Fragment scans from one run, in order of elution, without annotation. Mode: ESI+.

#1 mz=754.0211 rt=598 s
87.0447  100.0 | 309.2803  57.0 | 203.1299  28.5 | 184.0754  27.2 | 117.0921  24.6 | 145.0880  20.4 | 261.1715  15.5 | 157.1233  10.5
175.1364  9.7 | 311.2964  8.8 | 233.1777  8.6 | 204.1321  7.7 | 200.1234  7.6 | 283.2649  7.4

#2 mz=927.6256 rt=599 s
309.2821  100.0 | 310.2847  22.1 | 283.2655  16.1 | 133.0874  9.3 | 89.0610  4.4 | 177.1141  3.9 | 311.2902  3.5 | 265.2555  3.4

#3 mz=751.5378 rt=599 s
87.0448  100.0 | 309.2807  54.4 | 184.0756  37.3 | 203.1298  31.4 | 117.0897  22.2 | 200.1239  19.9 | 233.1767  19.1 | 175.1330  13.8
261.1725  11.3 | 311.2936  10.3 | 748.4965  9.2 | 145.0852  9.1 | 649.4147  9.1 | 283.2670  8.5

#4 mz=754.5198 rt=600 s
87.0448  100.0 | 309.2823  39.2 | 184.0740  33.3 | 203.1294  26.7 | 117.0909  20.7 | 261.1716  13.7 | 311.2963  13.3 | 175.1348  10.1
233.1760  9.8 | 283.2639  9.0 | 475.2893  8.1 | 145.0879  7.8 | 310.2859  6.7 | 341.1975  6.7

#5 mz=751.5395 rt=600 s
87.0445  100.0 | 309.2813  46.0 | 184.0753  37.9 | 203.1299  20.5 | 117.0904  17.4 | 311.2955  13.4 | 200.1240  13.3 | 145.0866  12.8
175.1329  12.7 | 88.0478  9.7 | 233.1778  9.5 | 261.1733  9.3 | 185.0775  8.7 | 417.2461  7.3

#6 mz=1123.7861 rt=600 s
309.2809  100.0 | 283.2651  36.1 | 310.2842  19.8 | 307.2657  18.9 | 133.0869  12.7 | 281.2504  10.2 | 177.1143  6.4 | 89.0599  5.6
284.2673  5.1 | 311.2921  4.7 | 1123.7802  4.5 | 308.2694  4.3 | 265.2545  3.6 | 353.3089  3.1

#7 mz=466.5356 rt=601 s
466.5367  100.0 | 242.2853  1.6 | 437.2303  1.6

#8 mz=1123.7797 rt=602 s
309.2803  100.0 | 283.2641  35.1 | 310.2836  20.2 | 307.2647  19.3 | 133.0866  14.5 | 281.2481  10.7 | 284.2681  6.5 | 177.1131  6.1
89.0598  5.3 | 311.2927  5.1 | 308.2668  4.8 | 1123.7778  4.3 | 265.2537  3.4

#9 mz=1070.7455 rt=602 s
309.2805  100.0 | 283.2646  25.1 | 310.2840  19.9 | 307.2647  17.1 | 133.0866  11.1 | 1069.2260  9.5 | 1068.7224  7.6 | 281.2503  6.0
311.2929  5.5 | 177.1124  5.4 | 284.2682  4.9 | 1067.7057  4.7 | 308.2686  4.0 | 89.0591  3.8

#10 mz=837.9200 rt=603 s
309.2797  100.0 | 310.2828  18.5 | 283.2635  13.7 | 184.0740  7.7 | 307.2638  6.5 | 265.2551  5.9 | 133.0866  5.6 | 284.2683  3.9
311.2897  3.6 | 89.0597  3.6 | 525.2890  3.5

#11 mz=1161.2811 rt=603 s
309.2796  100.0 | 310.2836  23.0 | 307.2640  20.1 | 1161.2820  18.4 | 283.2643  18.2 | 133.0861  10.4 | 1158.2926  8.3 | 1158.7926  8.2
1157.7800  5.7 | 1159.2958  5.4 | 308.2686  5.0 | 177.1129  4.8 | 281.2481  4.7 | 311.2894  4.2

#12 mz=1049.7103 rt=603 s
309.2798  100.0 | 283.2638  22.9 | 310.2828  20.6 | 307.2645  13.2 | 133.0859  10.5 | 1046.7064  7.6 | 1047.2130  7.6 | 311.2929  6.1
177.1132  5.9 | 281.2481  5.1 | 89.0603  5.1 | 1047.7156  5.0 | 284.2672  4.3 | 265.2530  4.1

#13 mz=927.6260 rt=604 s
309.2802  100.0 | 310.2826  24.4 | 283.2639  15.2 | 133.0872  7.1 | 177.1136  4.8 | 265.2535  4.7 | 311.2894  4.0 | 284.2673  4.0
89.0593  3.5

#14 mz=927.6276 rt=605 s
309.2804  100.0 | 310.2839  22.0 | 283.2650  13.6 | 133.0866  8.3 | 89.0598  4.2 | 311.2894  3.8 | 265.2557  3.5

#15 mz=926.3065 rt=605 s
309.2805  100.0 | 310.2842  20.9 | 283.2645  14.7 | 133.0858  8.3 | 265.2540  4.5 | 89.0598  4.2 | 923.0162  4.2 | 177.1134  4.1
284.2683  3.2

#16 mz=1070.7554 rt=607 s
309.2812  100.0 | 283.2656  22.5 | 310.2848  21.9 | 307.2658  17.7 | 133.0868  10.1 | 1069.2266  9.2 | 1068.7246  7.4 | 177.1143  6.1
311.2932  6.0 | 1067.7106  6.0 | 281.2486  5.8 | 1067.2136  4.6 | 89.0604  4.5 | 265.2552  3.6

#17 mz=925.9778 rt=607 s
309.2812  100.0 | 310.2842  21.1 | 283.2649  13.5 | 922.0142  13.5 | 133.0867  7.1 | 265.2553  4.9 | 923.0166  4.7 | 307.2643  4.3
177.1133  4.1 | 89.0595  3.9 | 311.2899  3.8

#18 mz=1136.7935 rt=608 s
309.2802  100.0 | 307.2646  26.0 | 310.2837  22.3 | 283.2642  12.5 | 133.0865  9.8 | 308.2682  4.8 | 89.0594  4.6 | 177.1129  4.6
1136.7887  4.5 | 311.2896  3.5 | 1134.7670  3.4 | 1133.7516  3.4 | 1133.2462  3.1

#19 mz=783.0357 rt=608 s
184.0746  100.0 | 87.0442  22.2 | 309.2804  14.1 | 203.1284  7.0 | 283.2645  5.5 | 779.5174  5.5 | 175.1335  4.3 | 780.0261  4.1
117.0927  3.3

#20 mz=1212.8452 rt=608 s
309.2804  100.0 | 283.2649  41.3 | 310.2841  22.5 | 133.0867  10.9 | 284.2683  10.1 | 281.2485  9.0 | 307.2644  6.8 | 177.1135  5.2
1212.8357  4.0 | 89.0599  3.6 | 311.2886  3.6 | 353.3069  3.3

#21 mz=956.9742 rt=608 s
309.2801  100.0 | 310.2841  22.8 | 283.2642  12.1 | 133.0868  8.8 | 265.2526  4.9 | 307.2644  4.4 | 311.2928  4.4 | 177.1143  3.4
89.0596  3.2

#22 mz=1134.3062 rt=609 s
309.2802  100.0 | 307.2642  22.5 | 310.2839  20.1 | 283.2649  12.3 | 133.0872  10.5 | 177.1130  5.1 | 89.0600  4.2 | 308.2682  4.2
311.2877  3.5 | 265.2551  3.2 | 281.2494  3.0

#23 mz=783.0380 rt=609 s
184.0748  100.0 | 87.0443  29.8 | 309.2813  15.5 | 203.1287  11.1 | 283.2645  6.8 | 117.0913  6.0 | 779.5159  5.4 | 780.0208  4.9
780.5239  4.9 | 310.2828  3.8 | 261.1719  3.5 | 175.1333  3.3

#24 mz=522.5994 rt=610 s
522.5980  100.0 | 309.2784  3.2 | 270.3197  2.9 | 184.0727  1.4 | 133.0870  1.4

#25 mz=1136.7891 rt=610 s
309.2800  100.0 | 307.2649  24.5 | 310.2834  21.1 | 283.2650  14.3 | 133.0862  8.2 | 1136.7845  5.7 | 308.2686  5.5 | 177.1139  5.2
1134.7639  4.0 | 89.0597  3.9 | 1135.2662  3.8 | 1133.7528  3.7 | 311.2927  3.4 | 1133.2500  3.4

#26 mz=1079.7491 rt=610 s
309.2805  100.0 | 283.2647  32.0 | 310.2838  22.7 | 307.2647  14.6 | 281.2484  14.4 | 133.0867  12.6 | 284.2682  6.1 | 1079.7478  5.6
177.1138  5.1 | 311.2898  5.1 | 265.2538  4.0 | 89.0601  4.0 | 308.2684  3.3 | 282.2541  3.1

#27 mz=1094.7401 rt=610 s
309.2803  100.0 | 283.2651  23.0 | 310.2834  20.4 | 307.2647  19.5 | 1094.7375  13.8 | 133.0870  9.3 | 1091.2371  6.6 | 281.2493  6.4
1092.7559  5.8 | 1092.2509  5.0 | 177.1134  4.8 | 1091.7424  4.6 | 311.2918  4.6 | 308.2686  4.5

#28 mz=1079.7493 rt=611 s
309.2809  100.0 | 283.2646  31.6 | 310.2834  22.5 | 281.2495  17.2 | 307.2649  15.7 | 133.0870  12.2 | 284.2681  6.9 | 311.2926  6.1
89.0608  5.6 | 1079.7471  5.2 | 177.1138  4.9 | 265.2545  4.0 | 282.2539  3.2 | 308.2674  3.1

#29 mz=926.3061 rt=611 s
309.2806  100.0 | 310.2852  20.2 | 283.2650  13.2 | 133.0873  7.7 | 923.0177  5.6 | 265.2527  4.6 | 177.1136  4.1 | 311.2880  3.8
89.0596  3.7 | 284.2656  3.2

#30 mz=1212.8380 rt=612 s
309.2804  100.0 | 283.2648  41.6 | 310.2843  19.8 | 133.0868  7.7 | 281.2493  7.5 | 284.2693  7.4 | 307.2656  6.6 | 89.0603  4.8
177.1132  4.3 | 1212.8359  4.2 | 353.3068  3.9 | 311.2903  3.4

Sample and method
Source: Leptospira
Mass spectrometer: maXis
Extract: 80 mL culture volume extracted
Method: C18 RP-UHPLC, maXis Impact, positive mode
Medium: minimal medium (MM)
Tags: seed grants, leptospira
